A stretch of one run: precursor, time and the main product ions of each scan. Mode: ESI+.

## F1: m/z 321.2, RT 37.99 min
103.2 | 77
149.0 | 238
179.1 | 268
229.2 | 208
247.9 | 250
251.2 | 232
319.2 | 131
319.2 | 583
319.3 | 232
320.9 | 83
321.1 | 268
321.2 | 1000

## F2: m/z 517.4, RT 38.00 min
114.6 | 229
147.0 | 158
170.0 | 175
175.1 | 186
183.1 | 240
249.1 | 175
259.6 | 191
297.2 | 148
318.3 | 197
326.9 | 148
333.3 | 148
417.2 | 229
449.3 | 191
461.3 | 219
480.1 | 246
493.3 | 202
514.3 | 148
514.6 | 153
515.3 | 148
515.3 | 257
515.3 | 208
515.4 | 251
515.4 | 361
515.8 | 202
517.3 | 219
517.4 | 1000
517.4 | 158
517.6 | 169

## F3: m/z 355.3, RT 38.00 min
102.9 | 213
127.2 | 161
152.7 | 239
222.9 | 264
240.8 | 290
240.9 | 290
242.1 | 290
295.3 | 187
297.2 | 142
312.3 | 245
313.3 | 155
313.8 | 232
331.3 | 174
332.3 | 258
333.3 | 213
342.0 | 181
343.7 | 187
349.3 | 245
353.2 | 303
353.2 | 258
353.3 | 232
355.1 | 206
355.2 | 252
355.3 | 1000
355.3 | 478

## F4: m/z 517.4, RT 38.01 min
146.2 | 42
174.9 | 146
175.0 | 124
178.0 | 65
360.3 | 82
375.2 | 68
386.2 | 113
386.7 | 101
404.2 | 101
406.2 | 54
431.3 | 155
443.3 | 121
448.3 | 73
462.3 | 155
469.2 | 158
499.4 | 42
508.8 | 48
512.3 | 96
514.3 | 127
514.3 | 54
514.8 | 76
515.1 | 82
515.3 | 110
515.4 | 186
515.7 | 34
517.3 | 115
517.4 | 1000
517.5 | 96

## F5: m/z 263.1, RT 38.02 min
77.8 | 47
83.8 | 496
117.6 | 110
129.0 | 315
150.1 | 323
154.9 | 47
220.2 | 323
222.1 | 346
224.9 | 228
231.1 | 386
245.2 | 370
248.2 | 252
257.8 | 157
260.1 | 362
260.5 | 126
261.0 | 331
261.1 | 842
261.3 | 79
263.1 | 1000
263.2 | 370
263.2 | 283
263.2 | 283

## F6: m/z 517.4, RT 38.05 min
180.2 | 132
195.0 | 194
251.1 | 122
269.1 | 139
298.4 | 177
301.2 | 181
304.1 | 125
321.2 | 215
347.0 | 122
359.1 | 142
366.9 | 156
381.3 | 122
433.2 | 118
434.3 | 139
437.6 | 125
445.6 | 208
450.3 | 122
469.4 | 188
470.4 | 135
494.5 | 181
495.3 | 156
497.2 | 122
515.2 | 132
515.3 | 125
515.4 | 149
517.2 | 201
517.3 | 222
517.4 | 1000

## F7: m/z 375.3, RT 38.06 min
118.1 | 46
118.8 | 52
119.1 | 74
141.1 | 74
150.1 | 62
154.9 | 49
162.1 | 57
166.0 | 59
227.3 | 77
240.1 | 75
249.1 | 91
254.7 | 51
295.5 | 64
302.0 | 46
313.2 | 72
327.9 | 60
334.0 | 52
334.1 | 44
337.5 | 74
349.1 | 82
351.1 | 49
355.2 | 42
373.2 | 52
373.3 | 80
375.1 | 65
375.2 | 54
375.3 | 1000
375.3 | 69

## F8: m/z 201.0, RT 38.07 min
88.6 | 406
98.1 | 461
108.1 | 289
130.1 | 250
131.0 | 500
133.0 | 281
135.0 | 359
144.3 | 273
148.8 | 281
149.0 | 898
150.0 | 352
151.0 | 672
151.0 | 242
155.1 | 344
158.1 | 352
159.0 | 1000
161.0 | 688
169.1 | 352
173.1 | 305
179.0 | 258
181.0 | 242
184.1 | 297
189.0 | 312
199.0 | 656
199.1 | 344
199.1 | 266
201.0 | 414
201.0 | 234

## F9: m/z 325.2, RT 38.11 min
97.4 | 395
137.1 | 147
140.8 | 55
229.7 | 321
258.2 | 440
260.2 | 404
267.3 | 358
282.3 | 339
285.3 | 303
293.3 | 367
305.1 | 303
306.3 | 239
307.1 | 229
311.4 | 55
322.6 | 449
322.9 | 128
323.1 | 459
323.2 | 413
323.2 | 395
325.2 | 422
325.2 | 367
325.2 | 1000
325.3 | 284

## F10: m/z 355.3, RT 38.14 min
83.5 | 381
94.9 | 254
97.0 | 356
106.6 | 229
117.1 | 424
147.1 | 407
179.7 | 508
192.1 | 331
194.1 | 441
233.1 | 288
234.0 | 254
239.1 | 254
259.0 | 441
272.2 | 449
283.2 | 195
287.2 | 212
313.3 | 407
315.3 | 203
317.0 | 331
317.2 | 407
331.3 | 331
333.1 | 322
336.3 | 297
340.7 | 466
353.2 | 365
353.3 | 271
355.3 | 1000
355.4 | 237

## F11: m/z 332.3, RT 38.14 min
46.0 | 139
52.0 | 168
55.7 | 198
56.1 | 210
144.4 | 63
159.1 | 185
160.7 | 101
205.1 | 151
218.2 | 172
235.1 | 198
240.3 | 113
241.3 | 164
265.2 | 156
266.0 | 172
268.9 | 198
269.0 | 71
272.7 | 126
275.3 | 172
305.3 | 147
314.3 | 92
317.2 | 147
318.2 | 122
329.3 | 147
330.3 | 332
332.2 | 294
332.2 | 412
332.3 | 1000
332.4 | 113

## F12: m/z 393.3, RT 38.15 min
120.1 | 161
125.0 | 156
135.2 | 243
137.1 | 179
141.6 | 257
141.7 | 216
146.1 | 248
149.0 | 183
150.0 | 170
153.0 | 257
183.0 | 193
184.1 | 390
210.2 | 161
224.2 | 188
224.3 | 165
225.2 | 179
262.2 | 170
269.2 | 165
281.2 | 220
325.2 | 229
326.2 | 179
327.3 | 202
355.2 | 216
388.7 | 161
390.3 | 206
391.3 | 193
393.2 | 495
393.3 | 1000

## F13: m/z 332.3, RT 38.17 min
48.4 | 239
81.8 | 333
96.6 | 311
99.2 | 283
138.8 | 322
140.7 | 83
141.1 | 206
154.1 | 67
167.5 | 222
200.0 | 150
223.1 | 206
240.3 | 433
241.3 | 172
242.7 | 233
262.1 | 233
263.2 | 228
266.0 | 222
300.9 | 200
314.7 | 161
317.8 | 122
317.9 | 111
329.2 | 200
330.1 | 161
330.2 | 1000
330.3 | 150
332.2 | 122
332.3 | 500

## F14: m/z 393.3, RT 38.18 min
52.9 | 148
96.4 | 162
119.1 | 162
121.1 | 120
138.1 | 151
143.1 | 169
149.0 | 155
184.1 | 151
221.0 | 123
222.2 | 158
224.2 | 166
225.0 | 141
274.7 | 134
281.2 | 155
282.2 | 162
310.0 | 155
325.3 | 194
326.1 | 180
326.2 | 134
333.2 | 180
348.3 | 187
349.9 | 134
365.2 | 120
390.3 | 187
391.2 | 151
391.3 | 141
393.2 | 285
393.3 | 1000

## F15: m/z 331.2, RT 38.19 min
48.1 | 239
63.1 | 251
116.9 | 239
173.7 | 38
176.3 | 352
189.1 | 182
214.6 | 120
230.9 | 195
234.2 | 258
235.1 | 220
240.3 | 371
256.1 | 220
258.1 | 132
259.9 | 126
290.2 | 233
304.7 | 251
309.3 | 138
316.2 | 170
329.2 | 1000
331.2 | 277
331.2 | 535

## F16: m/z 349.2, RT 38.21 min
74.4 | 141
74.8 | 188
117.1 | 371
123.1 | 224
133.5 | 247
135.1 | 288
161.0 | 147
164.1 | 194
165.1 | 553
167.1 | 235
176.4 | 206
183.2 | 165
184.1 | 206
194.1 | 282
251.1 | 241
254.8 | 194
262.3 | 206
279.1 | 276
282.0 | 165
306.2 | 206
347.1 | 200
347.2 | 212
347.2 | 318
347.3 | 153
347.3 | 271
349.2 | 1000
349.2 | 171
349.2 | 394

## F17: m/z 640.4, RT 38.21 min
92.2 | 496
104.1 | 416
185.1 | 372
204.1 | 389
232.1 | 434
278.2 | 442
283.3 | 469
311.3 | 522
311.9 | 381
312.3 | 770
313.3 | 389
337.2 | 442
447.4 | 513
477.3 | 496
496.8 | 451
513.3 | 664
514.3 | 389
572.4 | 1000
573.4 | 655
574.4 | 566
607.4 | 504
636.9 | 425
637.4 | 381
637.9 | 513
638.6 | 805
640.3 | 398
640.4 | 726
640.6 | 407

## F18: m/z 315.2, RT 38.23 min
52.9 | 382
135.4 | 264
176.0 | 271
183.3 | 104
196.4 | 340
196.9 | 42
207.1 | 271
208.1 | 243
233.5 | 132
241.3 | 368
245.1 | 1000
246.1 | 160
275.1 | 250
294.6 | 312
295.1 | 319
296.3 | 118
313.2 | 278
313.2 | 340
315.2 | 708
315.2 | 278

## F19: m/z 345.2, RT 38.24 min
83.6 | 373
122.0 | 245
125.0 | 400
233.1 | 446
234.1 | 418
238.9 | 382
277.2 | 291
301.1 | 418
313.1 | 136
325.2 | 282
341.7 | 218
343.1 | 191
343.1 | 409
343.2 | 318
343.3 | 682
345.1 | 427
345.1 | 391
345.2 | 282
345.2 | 1000
345.5 | 227
345.6 | 118

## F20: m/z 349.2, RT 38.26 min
65.6 | 325
67.2 | 209
90.4 | 172
135.0 | 215
136.0 | 203
176.9 | 227
180.1 | 184
184.1 | 221
192.1 | 282
194.1 | 251
212.0 | 245
236.2 | 227
269.2 | 135
271.6 | 215
275.1 | 239
279.1 | 245
291.1 | 184
293.3 | 196
300.9 | 117
304.3 | 264
316.2 | 190
330.2 | 209
347.1 | 147
347.2 | 221
347.3 | 313
347.3 | 190
349.2 | 1000
349.2 | 552

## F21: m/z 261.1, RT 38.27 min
49.0 | 212
55.4 | 458
58.7 | 51
65.8 | 356
132.8 | 212
162.9 | 237
163.3 | 331
163.5 | 127
165.1 | 144
179.0 | 229
203.1 | 449
203.5 | 254
241.3 | 51
242.2 | 271
259.0 | 169
259.1 | 271
261.1 | 356
261.1 | 1000
261.2 | 373
261.4 | 153

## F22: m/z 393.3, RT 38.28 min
68.9 | 178
98.5 | 236
149.0 | 255
150.0 | 192
167.0 | 173
187.2 | 168
209.4 | 260
258.7 | 236
259.4 | 178
264.3 | 212
264.3 | 192
293.2 | 216
312.2 | 183
327.0 | 192
334.8 | 197
347.2 | 173
390.3 | 178
390.7 | 168
391.1 | 173
391.2 | 289
391.2 | 168
391.3 | 226
391.3 | 245
391.3 | 236
393.2 | 606
393.3 | 207
393.3 | 1000
393.4 | 221

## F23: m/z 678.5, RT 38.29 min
50.7 | 222
99.5 | 192
184.1 | 1000
233.1 | 187
262.1 | 286
284.2 | 217
289.2 | 202
299.2 | 192
325.2 | 207
336.9 | 281
342.0 | 212
371.2 | 236
476.3 | 222
513.3 | 202
543.0 | 202
547.2 | 192
547.4 | 197
615.5 | 197
630.4 | 202
644.9 | 246
648.7 | 202
675.4 | 251
675.5 | 202
675.6 | 217
675.9 | 256
676.4 | 296
678.4 | 315
678.5 | 256

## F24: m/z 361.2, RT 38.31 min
59.6 | 243
122.1 | 189
126.0 | 222
159.0 | 216
174.1 | 254
226.9 | 205
227.0 | 205
237.2 | 189
248.9 | 232
259.0 | 205
293.5 | 222
296.2 | 216
299.2 | 205
299.7 | 216
300.5 | 168
301.2 | 1000
301.2 | 476
302.2 | 232
302.4 | 205
323.2 | 205
342.3 | 297
344.3 | 189
359.2 | 303
359.2 | 260
361.1 | 205
361.2 | 216
361.3 | 697
361.4 | 222

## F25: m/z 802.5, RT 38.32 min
94.6 | 57
95.1 | 61
96.8 | 55
97.1 | 62
117.1 | 59
125.0 | 57
125.0 | 66
147.0 | 156
175.1 | 56
181.1 | 68
184.1 | 1000
184.1 | 107
224.1 | 56
301.1 | 59
307.3 | 56
399.1 | 61
415.4 | 61
431.3 | 62
597.4 | 57
597.5 | 77
619.5 | 201
620.5 | 73
620.6 | 68
623.5 | 57
634.4 | 56
799.6 | 63
802.5 | 372
802.6 | 71

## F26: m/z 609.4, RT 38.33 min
134.1 | 223
184.1 | 617
191.2 | 261
219.1 | 197
239.1 | 250
262.4 | 213
263.2 | 234
269.0 | 229
274.1 | 192
299.3 | 261
307.2 | 309
355.1 | 234
356.1 | 239
360.9 | 197
394.0 | 218
398.1 | 181
403.9 | 186
437.3 | 218
444.9 | 218
461.2 | 186
539.4 | 213
576.9 | 340
583.7 | 303
606.4 | 218
606.5 | 223
606.9 | 330
609.3 | 356
609.4 | 1000

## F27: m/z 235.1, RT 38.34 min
87.0 | 155
116.1 | 274
119.1 | 36
169.0 | 310
233.1 | 173
233.2 | 256
235.1 | 190
235.1 | 303
235.1 | 1000

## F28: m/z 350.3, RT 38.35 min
106.3 | 37
146.8 | 258
165.3 | 92
177.2 | 258
184.1 | 288
184.5 | 282
186.1 | 227
190.7 | 37
194.1 | 282
269.2 | 147
293.3 | 245
304.3 | 68
331.3 | 184
331.8 | 178
345.8 | 135
348.2 | 190
348.3 | 239
348.4 | 233
349.9 | 92
350.2 | 270
350.3 | 1000

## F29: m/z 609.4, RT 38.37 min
46.8 | 336
47.0 | 263
86.2 | 255
184.1 | 380
194.1 | 372
226.9 | 299
328.4 | 263
330.2 | 328
340.2 | 248
355.1 | 263
370.5 | 416
390.6 | 299
398.2 | 263
401.9 | 328
407.0 | 255
429.9 | 248
437.3 | 292
471.3 | 321
494.3 | 248
544.3 | 263
569.3 | 292
576.4 | 248
606.4 | 409
606.4 | 438
606.9 | 380
609.3 | 438
609.4 | 1000
609.5 | 423

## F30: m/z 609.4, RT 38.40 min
135.0 | 157
165.1 | 149
184.1 | 179
186.1 | 136
203.0 | 170
215.2 | 162
239.1 | 170
284.3 | 136
286.2 | 255
293.0 | 145
310.1 | 183
341.3 | 174
355.3 | 153
425.4 | 145
465.2 | 157
534.2 | 145
537.9 | 145
575.8 | 217
582.3 | 196
606.4 | 162
607.1 | 140
607.3 | 196
607.4 | 264
607.4 | 170
609.4 | 1000
609.5 | 281
609.6 | 136
609.7 | 230

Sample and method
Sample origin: Mus musculus
Mass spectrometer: maXis
Study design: Mass spectrometry of mouse samples from a maternal immune stimulation model of autism. Samples cover feces, intestine, cecum, brain and serum, plus plant feed and control runs.
Material: intestine
Title: Autism MIA mouse model 20140808
